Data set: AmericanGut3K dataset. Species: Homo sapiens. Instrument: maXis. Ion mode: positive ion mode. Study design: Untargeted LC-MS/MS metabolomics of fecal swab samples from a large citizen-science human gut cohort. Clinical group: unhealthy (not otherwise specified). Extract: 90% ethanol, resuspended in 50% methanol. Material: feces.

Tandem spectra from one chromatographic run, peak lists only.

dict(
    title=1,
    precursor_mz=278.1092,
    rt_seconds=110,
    MZ=[276.1116,278.1075,113.1283,221.1198,225.1059,274.9022,275.1142,85.0390,198.8544,156.0454,180.0320,218.1057,259.1131,183.9094,182.0846,231.0320,137.0367,131.0467],
    relInt=[100,47,18,17,15,15,15,14,14,13,12,12,12,12,11,11,11,10]
)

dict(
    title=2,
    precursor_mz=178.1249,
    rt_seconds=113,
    MZ=[178.1213,119.0475,154.0305,132.0683,118.9141,149.9627,161.0587,146.0142,120.0543,150.0899,137.9613],
    relInt=[100,12,10,9,8,7,7,7,6,6,5]
)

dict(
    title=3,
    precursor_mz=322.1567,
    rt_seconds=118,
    MZ=[303.1412,322.1519,304.1414,164.0722,320.1241,320.3109,234.9608,101.0928,131.0741,120.0791,133.9673,133.0728,142.0656,295.0583,248.1461,276.1425,173.0048],
    relInt=[100,24,16,9,8,7,6,6,6,5,5,5,5,5,4,4,4]
)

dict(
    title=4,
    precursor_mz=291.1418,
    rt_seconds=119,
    MZ=[291.1427,259.1163,269.9849,231.1090,166.0808,274.0755,125.0244,210.1059,267.9241,273.0961,151.1102,214.1653],
    relInt=[100,28,10,10,9,9,8,8,7,7,6,5]
)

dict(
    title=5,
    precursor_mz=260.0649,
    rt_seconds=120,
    MZ=[260.0641,198.0621,232.0763,214.0595,86.0972,186.0658,97.0666,136.0849,216.0727,131.0599,186.0387,129.0675,181.0780,187.0444,243.1131,246.0516,254.9479,157.0679],
    relInt=[100,70,61,56,43,39,37,35,35,33,33,32,32,32,30,30,30,28]
)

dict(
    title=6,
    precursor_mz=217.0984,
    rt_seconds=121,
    MZ=[144.0793,128.0612,162.0108,176.9709,132.0818,179.1294,202.1566,151.9371,166.0914,115.0518,146.0696,198.1818],
    relInt=[100,10,9,8,7,7,7,7,7,6,5,5]
)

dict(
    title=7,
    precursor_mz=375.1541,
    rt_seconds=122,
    MZ=[267.0768,375.1553,239.0832,373.1682,211.0848,348.1563,152.0566,303.0951,358.1305,363.9518,179.0710,364.2046,283.1416,147.1206,227.1775,208.0636,305.1092,271.1631],
    relInt=[100,69,46,16,10,9,9,8,8,8,8,7,7,6,6,6,6,6]
)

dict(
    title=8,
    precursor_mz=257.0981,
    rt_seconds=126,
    MZ=[257.1005,156.0692,137.0556,185.9958,133.0835,170.9020,212.0521,228.0234,113.9597,184.0717,209.9882,233.0067,173.9370,122.0525,175.1465],
    relInt=[100,12,9,9,9,8,8,8,8,8,7,7,6,5,5]
)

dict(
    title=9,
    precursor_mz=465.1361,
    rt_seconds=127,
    MZ=[465.1359,299.1628,168.0803,265.1365,281.1173,220.1043,189.1453,198.9809,259.9944,462.6839,463.2300,206.0936,207.9885,450.1606,259.1003,393.1769,420.7809,449.1881],
    relInt=[100,12,11,10,10,9,9,9,9,9,8,8,8,8,8,8,8,8]
)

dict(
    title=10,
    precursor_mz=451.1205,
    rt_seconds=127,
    MZ=[451.1224,331.1728,449.1554,225.1131,363.0799,251.1433,287.0743,435.6779,233.0607,244.1369,431.0122,242.0907,272.1476,107.0827,125.9314,449.1929,435.1923,315.1028],
    relInt=[100,20,13,7,7,7,7,7,6,6,6,6,6,6,6,6,6,5]
)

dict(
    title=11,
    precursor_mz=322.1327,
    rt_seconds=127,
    MZ=[320.1396,303.1420,262.1364,320.0753,319.1295,260.9055,263.1133,243.1245,250.0124,277.0935],
    relInt=[100,11,6,6,6,6,4,4,4,4]
)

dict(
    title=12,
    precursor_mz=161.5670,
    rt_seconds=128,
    MZ=[139.0504,126.0446,119.0013,148.0529,135.0417,117.0379,121.0067,125.0008,79.0531,145.0194,136.9536,146.0191],
    relInt=[100,41,27,20,13,12,12,12,10,9,8,8]
)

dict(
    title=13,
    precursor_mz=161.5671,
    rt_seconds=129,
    MZ=[139.0511,126.0431,148.0545,145.0142,141.0520,133.0223,112.0773,135.0359,147.0467,137.0152],
    relInt=[100,63,12,11,9,7,7,6,6,5]
)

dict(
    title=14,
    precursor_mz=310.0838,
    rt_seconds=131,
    MZ=[310.0838,103.0392,198.0308,152.0270,169.0030,265.1267,141.0111,103.0746,171.0011,125.0148,191.0901,200.0300,170.0397,163.1003,154.0215,199.0365,266.0769,264.0746],
    relInt=[100,56,47,44,33,21,17,16,16,16,15,13,13,10,9,8,7,7]
)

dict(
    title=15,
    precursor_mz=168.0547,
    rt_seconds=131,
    MZ=[168.0552,148.0569,139.0522,160.0587,116.9661,121.9647,141.0104,97.9876,105.0460,145.0159,104.0261,126.0460,135.0510,102.9696,134.0110,123.0373,139.9838,84.9627],
    relInt=[100,21,16,8,7,7,7,6,6,6,6,6,6,6,6,6,5,5]
)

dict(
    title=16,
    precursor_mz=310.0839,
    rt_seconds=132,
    MZ=[310.0848,169.0031,198.0304,103.0384,152.0258,141.0092,191.0920,142.0829,264.0829,265.1269,147.0634,103.0747,308.1526,235.1146,171.0032,101.0573,127.0128,113.0121],
    relInt=[100,41,40,28,23,18,12,11,11,11,9,9,9,8,8,7,6,5]
)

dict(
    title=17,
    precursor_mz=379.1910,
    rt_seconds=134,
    MZ=[379.1928,361.1481,180.0976,377.1485,165.0469,263.1047,199.1041,129.0485,176.0440,93.0725,189.0835,197.0732,341.6784,279.1456,377.1888,179.0746,308.0260,330.1334],
    relInt=[100,14,12,11,10,8,8,8,8,7,7,7,7,7,7,6,6,6]
)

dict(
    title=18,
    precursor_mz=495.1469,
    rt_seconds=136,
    MZ=[495.1519,375.2021,493.1510,97.0282,484.7008,105.0671,416.2100,351.1501,386.2397,239.0857,280.0959,284.0296,439.0410,164.1213,216.0997,317.1568,376.7320,143.1030],
    relInt=[100,19,10,8,8,8,7,7,7,7,7,7,7,6,6,6,6,6]
)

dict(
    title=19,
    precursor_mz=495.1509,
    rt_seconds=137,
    MZ=[495.1499,375.2036,476.2674,158.1123,347.0879,290.1563,411.1652,493.2292,184.0705,237.1171,240.0527,313.1750,218.0969,435.2274,372.2164,192.0962,375.0855,186.0528],
    relInt=[100,18,8,7,6,6,6,6,6,6,6,6,6,6,6,6,5,5]
)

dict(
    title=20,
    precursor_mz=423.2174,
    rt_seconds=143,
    MZ=[423.2216,405.1820,421.2267,406.1818,336.9740,420.2318,336.0189,421.1617,247.1593,292.1115,357.4195,104.0537,185.0685,251.1273,282.1118,284.0598,245.1167,409.1187],
    relInt=[100,12,11,9,7,6,5,5,5,5,4,4,4,4,4,4,4,4]
)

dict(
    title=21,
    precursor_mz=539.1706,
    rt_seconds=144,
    MZ=[539.1740,419.2220,157.0627,290.1626,537.2455,490.1338,420.2311,179.0946,519.1772,519.2288,199.0330,537.2086,470.4696,239.0879,285.0947,375.1982,444.2186,491.9815],
    relInt=[100,16,6,6,6,5,5,5,5,5,5,5,5,5,5,5,5,5]
)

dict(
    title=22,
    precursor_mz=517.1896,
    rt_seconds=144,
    MZ=[437.2378,515.1965,466.0972,152.0765,312.1310,277.1658,112.0837,306.1566,438.2389,500.1895,299.1231,324.1461,174.0749,229.1591,309.1299,483.1671,483.2594,490.1582],
    relInt=[100,13,11,10,9,8,8,8,8,7,7,7,7,7,7,7,7,7]
)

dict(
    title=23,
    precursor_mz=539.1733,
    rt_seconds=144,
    MZ=[539.1747,419.2303,505.7069,133.1084,221.1375,243.1049,537.2482,370.1379,459.4839,283.1162,320.7325,330.3946,173.0571,265.1052,537.1900,324.1986,537.2156,236.0267],
    relInt=[100,15,4,3,3,3,3,3,3,3,3,3,3,3,3,3,3,3]
)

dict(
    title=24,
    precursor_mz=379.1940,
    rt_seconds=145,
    MZ=[377.1405,379.1909,319.1340,347.1602,136.0713,173.1227,290.1074,339.0017,121.0960,299.0647,178.0858,215.1548,159.0976,313.1425,160.0854,356.0696,112.0767,225.0881],
    relInt=[100,96,21,19,10,9,7,6,6,5,5,5,5,5,5,5,4,4]
)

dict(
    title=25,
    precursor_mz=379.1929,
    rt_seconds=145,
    MZ=[379.1953,377.1434,319.1384,86.0954,347.1680,348.1648,140.0733,281.1318,275.1178,81.0667,190.1152,229.1242,199.0831,115.9601,377.0801,255.0717,257.1306,275.0610],
    relInt=[100,36,8,7,6,5,5,5,4,4,4,4,4,4,4,4,4,4]
)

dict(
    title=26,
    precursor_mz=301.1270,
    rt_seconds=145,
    MZ=[301.1264,299.1932,241.1016,170.0911,80.9612,157.1352,285.1205,95.0826,97.0084,146.0761,86.0934,113.0560,205.0784,230.1205,258.9118,283.0522,128.0671,167.0713],
    relInt=[100,12,7,7,7,6,6,6,6,6,6,6,5,5,5,5,5,5]
)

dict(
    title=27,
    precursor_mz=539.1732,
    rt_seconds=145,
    MZ=[539.1760,419.2087,342.1016,519.1969,233.0890,230.7571,377.2068,537.2194,450.2183,462.0567,265.0093,285.9504,239.1007,439.2451,214.1029,217.1296,335.1260,486.4144],
    relInt=[100,12,7,7,6,6,6,6,5,5,5,5,5,5,5,5,5,5]
)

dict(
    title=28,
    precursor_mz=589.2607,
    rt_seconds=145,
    MZ=[589.2571,411.1454,481.2430,393.2112,375.1961,286.0843,349.1759,137.1011,587.1415,288.1266,586.0330,484.8918,586.2171,173.0809,235.1154,475.2171,179.0890,234.0751],
    relInt=[100,14,13,12,12,11,11,11,11,11,11,10,10,10,10,10,9,9]
)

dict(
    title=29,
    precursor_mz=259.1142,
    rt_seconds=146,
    MZ=[259.1146,241.1504,130.9474,207.0995,242.1595,244.1388,116.0705,254.9735,126.0546,217.1003,198.1538,113.1051,207.9915,257.2542,181.0376,192.0781,110.0699,220.0034],
    relInt=[100,8,7,6,6,5,5,5,5,5,5,4,4,4,4,4,4,4]
)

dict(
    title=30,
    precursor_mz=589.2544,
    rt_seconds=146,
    MZ=[589.2552,427.2166,158.1056,137.1077,389.1828,587.2339,141.0887,468.2309,503.1344,214.1936,415.2610,496.1469,554.3092,147.0773,344.0240,116.0547,311.0276,586.0508],
    relInt=[100,12,12,12,12,11,10,10,10,10,10,10,10,9,9,9,9,9]
)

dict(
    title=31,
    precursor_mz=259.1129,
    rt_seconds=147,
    MZ=[259.1145,244.1165,114.0903,125.0978,233.0705,131.0629,225.9972,223.1554,231.0770,235.8871,161.1045,232.0018],
    relInt=[100,12,9,7,7,7,7,6,6,6,5,5]
)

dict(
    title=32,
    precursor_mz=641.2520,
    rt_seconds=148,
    MZ=[371.2271,133.0853,372.2302,89.0590,271.0298,156.0110,177.1120],
    relInt=[100,24,18,17,15,11,9]
)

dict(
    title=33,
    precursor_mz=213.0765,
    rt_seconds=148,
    MZ=[213.0752,148.0372,191.0673,183.0825,160.0463,182.0600,185.0702,138.0318,205.0135,204.0745,149.0359,156.0429,143.1217,163.0290,190.0689,202.9990,104.0270,126.0425],
    relInt=[100,24,21,17,15,14,13,12,11,9,8,8,7,7,7,7,7,7]
)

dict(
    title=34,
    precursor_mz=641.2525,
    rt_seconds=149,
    MZ=[371.2267,133.0864,89.0598,372.2305,156.0102,271.0316,177.1117],
    relInt=[100,26,19,15,11,11,10]
)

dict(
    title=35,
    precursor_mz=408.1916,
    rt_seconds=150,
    MZ=[408.1915,349.1824,350.1852,406.2323],
    relInt=[100,52,7,4]
)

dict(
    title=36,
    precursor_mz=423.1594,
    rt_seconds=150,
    MZ=[421.1671,363.1612,423.1621],
    relInt=[100,20,18]
)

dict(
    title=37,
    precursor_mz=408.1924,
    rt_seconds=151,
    MZ=[408.1919,349.1834,350.1849],
    relInt=[100,49,6]
)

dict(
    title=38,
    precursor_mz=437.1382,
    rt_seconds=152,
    MZ=[437.1404,435.2158,379.1269,189.0492,434.2287,274.9385,251.1479,215.0740,258.1428,170.2154,239.0752,191.0151,186.9308,335.1314,421.2269,79.0555,121.0650,225.0684],
    relInt=[100,15,12,10,7,7,6,6,6,6,6,5,5,5,5,5,5,5]
)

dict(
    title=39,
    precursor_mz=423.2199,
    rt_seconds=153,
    MZ=[421.1682,423.2218,363.1590,421.0602],
    relInt=[100,53,18,4]
)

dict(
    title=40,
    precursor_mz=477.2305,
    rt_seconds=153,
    MZ=[477.2347,131.0716,431.1255,475.3203,371.2333,417.1274,175.1059,398.2632,159.0716,431.2334,161.1087,409.6634,240.2346,384.0390,461.3015,177.1127,263.1296,305.1150],
    relInt=[100,11,10,8,7,6,6,6,6,5,5,5,5,5,5,5,5,5]
)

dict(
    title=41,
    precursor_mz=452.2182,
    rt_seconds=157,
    MZ=[452.2186,393.2098,394.2126],
    relInt=[100,59,10]
)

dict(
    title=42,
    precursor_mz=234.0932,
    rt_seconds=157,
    MZ=[234.0928,161.0629,183.0757,146.0423,205.0892,147.0331,212.0786,168.0531,196.0862,130.0506,161.9151,155.0430,173.9913,206.0888,160.0488,178.9972,152.0587,184.9213],
    relInt=[100,19,14,11,11,9,9,7,7,6,6,5,5,5,5,5,4,4]
)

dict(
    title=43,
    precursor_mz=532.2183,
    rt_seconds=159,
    MZ=[532.2190,473.1438,474.1426,342.1119,325.1096,275.0914,231.0661,263.0601,237.0879,326.1091,413.1283,276.0972,530.2968,437.2393,229.0102,155.0400,278.0993,293.0777],
    relInt=[100,84,22,15,12,12,11,10,9,9,9,8,8,7,7,7,7,6]
)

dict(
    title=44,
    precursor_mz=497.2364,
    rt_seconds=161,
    MZ=[497.2359,495.2404],
    relInt=[100,33]
)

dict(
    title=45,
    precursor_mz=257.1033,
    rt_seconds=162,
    MZ=[257.1039,147.0379,222.0168,160.0482,138.0312,226.0867,211.0827,240.1984,179.0001,249.0412,204.0728,235.0944,205.0184,152.8232,182.0574,161.9764,89.0600,150.9893],
    relInt=[100,75,18,17,17,16,16,16,16,14,10,9,8,8,8,6,6,6]
)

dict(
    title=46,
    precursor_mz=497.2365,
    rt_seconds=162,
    MZ=[495.2406,497.2372,437.2351],
    relInt=[100,19,11]
)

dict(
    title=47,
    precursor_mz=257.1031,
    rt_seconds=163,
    MZ=[257.1053,147.0391,182.0568,139.0524,160.0464,235.0886,161.0682,183.0772,227.0968,179.0025,205.0118,204.0746,205.0956,165.0038,249.0403,190.0702,240.1965,231.0907],
    relInt=[100,87,82,61,54,50,41,39,36,33,33,32,32,29,28,26,24,21]
)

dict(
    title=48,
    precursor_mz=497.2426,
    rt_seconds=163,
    MZ=[495.2415,437.2361,497.2425],
    relInt=[100,12,7]
)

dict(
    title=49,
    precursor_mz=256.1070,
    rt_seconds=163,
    MZ=[256.1078,205.0883,160.0478,174.0700,251.0806,182.0558,168.0522,161.0651,203.0762,225.0901,240.1929,116.9613,205.0145,248.1190,163.0298,179.0018,155.0468,139.0583],
    relInt=[100,21,11,11,9,9,8,8,8,8,8,7,6,6,6,6,5,5]
)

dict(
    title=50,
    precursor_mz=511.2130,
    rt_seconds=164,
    MZ=[509.2216,511.2139,451.2156,393.2098],
    relInt=[100,42,14,5]
)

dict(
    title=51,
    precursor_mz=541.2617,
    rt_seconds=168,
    MZ=[539.2672,541.2625,481.2635],
    relInt=[100,55,14]
)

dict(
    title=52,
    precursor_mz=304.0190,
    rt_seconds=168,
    MZ=[304.0179,136.0201,169.0045,141.0090,113.0144,171.0042,103.0608,261.0143,129.0794,169.0856,277.1001,112.0822,167.0310,195.0602,292.0726,263.1766,273.1761,105.0454],
    relInt=[100,63,31,25,17,12,8,7,6,6,6,6,6,6,6,6,6,5]
)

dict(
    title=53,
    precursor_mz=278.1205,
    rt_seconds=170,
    MZ=[278.1201,161.0648,205.0947,227.0977,203.0698,249.1113,270.0971,233.1334,155.0422,204.8131,207.0584,141.0434,189.0398,183.0772,146.0298,251.0836,125.0100,145.0175],
    relInt=[100,19,18,15,14,13,12,12,12,11,11,10,10,10,9,9,9,8]
)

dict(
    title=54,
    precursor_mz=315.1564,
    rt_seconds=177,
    MZ=[315.1572,293.1445,277.0972,207.0540,89.0588,166.0896,189.0443,251.0796,163.0246,271.1273,233.0674,196.0841,133.0860,174.0732,205.0917,218.0976,249.1209,210.1122],
    relInt=[100,13,6,6,5,5,4,4,4,3,3,2,2,2,2,2,2,2]
)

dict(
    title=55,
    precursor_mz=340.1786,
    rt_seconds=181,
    MZ=[340.1786,89.0587,166.0892,144.0784,338.1715,188.0995,177.1100,337.6694,329.6917,133.0854,338.6734,87.0413,129.8613,90.0618],
    relInt=[100,4,3,2,2,2,1,1,1,1,1,1,1,1]
)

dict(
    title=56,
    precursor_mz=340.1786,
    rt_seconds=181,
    MZ=[340.1790,89.0595,338.1717,338.6747,133.0837,155.0686,188.1035,189.0447,166.0937,232.1272,164.0727,337.6676,329.6880,177.1129,207.0531],
    relInt=[100,3,3,1,1,1,1,1,1,1,1,1,1,1,1]
)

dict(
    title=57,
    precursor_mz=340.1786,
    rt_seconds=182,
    MZ=[340.1788,338.1716,89.0594,166.0908,133.0847,188.1048,177.1151,189.1062,210.1217,144.0822,329.1908,337.1859,337.6713,182.0871,214.0606,167.0944,329.6904,193.1215],
    relInt=[100,3,3,2,2,1,1,1,1,1,1,1,1,1,1,1,1,1]
)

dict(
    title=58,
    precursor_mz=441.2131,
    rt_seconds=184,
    MZ=[441.2158,225.0903,98.0588,267.0981,285.1176,223.0683,157.1107,191.0789,147.0957,229.1563,422.2151,382.1711,184.0930,227.9932,230.1591,239.1064,130.0841,252.1405],
    relInt=[100,22,9,8,8,7,7,5,4,4,4,4,4,4,4,4,3,3]
)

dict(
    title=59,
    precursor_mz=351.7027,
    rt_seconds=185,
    MZ=[89.0591,166.0903,144.0767,133.0853,188.1035,177.1114,210.1158,221.1377,283.1749,134.0878,232.1298,90.0624,178.1128,107.0700],
    relInt=[100,83,71,63,39,30,14,11,9,7,6,5,4,4]
)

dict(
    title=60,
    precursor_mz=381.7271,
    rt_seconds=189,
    MZ=[89.0590,133.0852,166.0899,188.1034,144.0769,373.2172,232.1268,177.1128,210.1167,254.1439,362.2209,199.1243,373.7161,102.0670,359.1823,362.7299,87.0431,309.1917],
    relInt=[100,56,47,33,29,23,19,18,14,13,10,8,8,7,6,6,5,5]
)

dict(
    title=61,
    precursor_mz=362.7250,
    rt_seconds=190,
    MZ=[89.0592,133.0852,177.1117,155.0980,102.0674,124.0798,80.0541,146.0931,221.1401,199.1261,134.0874,178.1135,87.0422,111.0728,142.0906],
    relInt=[100,86,39,31,28,19,16,13,9,9,6,6,5,5,5]
)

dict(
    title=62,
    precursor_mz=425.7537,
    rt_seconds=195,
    MZ=[89.0592,133.0849,417.2401,188.1033,177.1113,166.0896,144.0771,210.1163,232.1308,221.1384,417.7443,254.1430,406.2461,155.0999,406.7497,199.1246,207.0523,395.2261],
    relInt=[100,87,59,51,50,46,30,28,28,18,16,13,13,12,11,11,9,7]
)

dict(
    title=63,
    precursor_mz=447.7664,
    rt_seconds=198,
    MZ=[133.0851,89.0587,439.2546,188.1032,177.1123,232.1297,166.0897,210.1162,144.0775,439.7557,199.1266,254.1418,221.1370,428.2599,436.7744,87.0426,428.7652,276.1587],
    relInt=[100,99,66,47,45,43,37,30,26,22,21,21,20,18,13,12,12,10]
)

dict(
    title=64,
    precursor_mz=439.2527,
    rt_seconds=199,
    MZ=[89.0591,133.0851,177.1116,166.0911,188.1036,144.0771,221.1382,232.1297,199.1251,210.1164,254.1411,155.0992,428.2604,134.0896,439.2473,87.0455,164.1036,239.1483],
    relInt=[100,77,49,37,30,27,26,20,19,16,12,11,10,9,7,6,6,6]
)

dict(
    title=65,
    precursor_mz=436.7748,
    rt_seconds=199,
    MZ=[89.0587,177.1108,133.0847,155.0991,221.1397,166.0884,199.1281,188.1001,144.0769,428.2668,243.1530,103.0376,90.0633,134.0892,283.1769,265.1651,87.0446,131.0698],
    relInt=[100,71,64,24,22,15,14,14,13,12,11,11,10,10,9,9,8,7]
)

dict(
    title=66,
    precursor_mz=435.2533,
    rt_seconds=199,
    MZ=[133.0855,89.0588,177.1116,103.0378,155.0999,124.0796,102.0673,199.1246,80.0533,221.1400,265.1643,146.0943,428.2702,166.0921,243.1535,87.0405,283.1740,147.0987],
    relInt=[100,90,73,53,37,34,33,30,29,25,21,20,18,14,13,10,10,9]
)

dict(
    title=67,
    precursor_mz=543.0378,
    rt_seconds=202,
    MZ=[355.9712,357.9688,543.0391,356.9753,293.9884,266.0111,311.9995,268.0103,358.9739,265.0034,295.9858,313.9958,310.9905,312.9927,276.0085],
    relInt=[100,45,41,25,20,19,16,10,10,10,9,8,5,5,5]
)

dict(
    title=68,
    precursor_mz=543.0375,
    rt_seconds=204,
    MZ=[355.9707,357.9688,293.9884,266.0097,543.0369,311.9975,356.9758,313.9955,268.0091,358.9740,276.0057,265.0029,295.9867,191.9519,310.9903,275.0001,327.9743,294.9882],
    relInt=[100,59,36,36,35,32,31,17,15,14,12,11,11,8,7,7,6,6]
)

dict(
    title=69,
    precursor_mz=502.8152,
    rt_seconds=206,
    MZ=[133.0849,89.0587,177.1117,221.1382,166.0904,188.1026,199.1251,243.1529,210.1169,232.1316,144.0770,501.2644,155.0985,265.1631,309.1889,494.3013,502.8123,80.0545],
    relInt=[100,81,74,35,24,22,21,17,17,16,16,15,12,12,9,8,7,7]
)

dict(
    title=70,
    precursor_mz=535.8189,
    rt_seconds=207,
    MZ=[133.0848,89.0591,177.1116,535.8224,527.3055,166.0902,221.1393,232.1296,210.1176,188.1033,527.8048,525.3275,144.0775,524.8309,276.1553,528.3129,87.0431,516.8167],
    relInt=[100,100,68,65,64,38,31,31,30,29,26,25,23,20,20,18,16,16]
)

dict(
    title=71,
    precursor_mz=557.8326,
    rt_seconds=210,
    MZ=[89.0592,133.0852,557.8327,549.3175,549.8204,177.1117,210.1152,546.8422,166.0886,221.1385,144.0755,188.1046,547.3427,555.8624,232.1310,254.1425,276.1562,550.3224],
    relInt=[100,93,87,84,52,50,36,33,33,29,28,26,24,19,18,16,15,15]
)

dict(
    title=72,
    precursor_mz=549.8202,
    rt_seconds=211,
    MZ=[89.0590,133.0853,177.1111,188.1022,210.1178,221.1393,254.1472,124.0808,199.1255,243.1512,166.0914,144.0777,178.1145,549.8165,155.1008,175.0950,538.3293,232.1323],
    relInt=[100,97,57,28,20,20,16,14,14,13,13,10,9,7,7,7,6,6]
)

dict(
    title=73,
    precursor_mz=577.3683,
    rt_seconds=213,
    MZ=[133.0855,89.0588,571.3334,177.1128,568.8544,569.3574,571.8369,166.0924,210.1154,577.3676,276.1584,232.1324,221.1350,188.1015,144.0791,87.0429,569.8610,265.1691],
    relInt=[100,81,64,60,59,34,31,26,24,23,22,21,20,19,16,16,15,14]
)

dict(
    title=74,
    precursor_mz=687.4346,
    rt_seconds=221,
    MZ=[89.0583,177.1119,133.0848,687.4315,678.9219,681.3949,188.1040,175.0939,265.1621,681.9053,679.4288,221.1366,232.1314,391.1922,684.3936,144.0773,210.1164,254.1452],
    relInt=[100,98,92,91,46,32,29,25,24,22,20,17,16,16,14,14,12,12]
)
